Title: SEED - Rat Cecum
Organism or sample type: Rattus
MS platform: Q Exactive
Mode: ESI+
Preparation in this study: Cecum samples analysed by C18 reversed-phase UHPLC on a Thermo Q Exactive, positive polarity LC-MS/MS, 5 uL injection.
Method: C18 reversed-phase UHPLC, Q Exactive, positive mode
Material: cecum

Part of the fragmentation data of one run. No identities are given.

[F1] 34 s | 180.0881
Product m/z,I(rel)
70.065,3
72.002,4
84.081,4
110.035,4
134.097,5
162.055,5
174.985,6
180.088,100

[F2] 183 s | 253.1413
Product m/z,I(rel)
133.064,4
206.154,21
234.148,24
239.224,5
253.141,100

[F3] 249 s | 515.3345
Product m/z,I(rel)
138.869,6
142.027,12
223.850,6
515.335,100

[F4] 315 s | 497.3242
Product m/z,I(rel)
77.922,3
89.009,3
284.849,3
497.324,100

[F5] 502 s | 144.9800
Product m/z,I(rel)
62.929,18
103.956,13
121.966,100
144.982,3

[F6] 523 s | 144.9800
Product m/z,I(rel)
62.929,19
103.956,13
121.966,100
144.982,3

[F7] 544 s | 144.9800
Product m/z,I(rel)
62.929,19
103.956,12
121.966,100
144.982,4

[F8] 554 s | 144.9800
Product m/z,I(rel)
62.929,18
103.956,12
121.966,100
144.982,3

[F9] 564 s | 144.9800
Product m/z,I(rel)
62.929,18
103.956,11
121.966,100
144.982,3

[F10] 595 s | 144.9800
Product m/z,I(rel)
62.929,16
103.955,10
120.965,2
121.966,100
144.982,3

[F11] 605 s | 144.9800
Product m/z,I(rel)
62.929,17
103.955,11
120.965,2
121.966,100
144.982,3

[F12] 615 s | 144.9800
Product m/z,I(rel)
62.929,19
103.955,13
121.966,100
144.982,3

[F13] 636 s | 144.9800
Product m/z,I(rel)
62.929,18
103.955,13
121.966,100
144.982,3

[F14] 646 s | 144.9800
Product m/z,I(rel)
62.929,20
103.956,12
121.966,100
144.982,4

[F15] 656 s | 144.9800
Product m/z,I(rel)
62.929,19
103.956,11
121.966,100
144.982,4

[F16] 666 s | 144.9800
Product m/z,I(rel)
62.929,18
103.955,12
121.966,100
144.982,4

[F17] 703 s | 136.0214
Product m/z,I(rel)
108.080,1
121.088,2
136.022,100
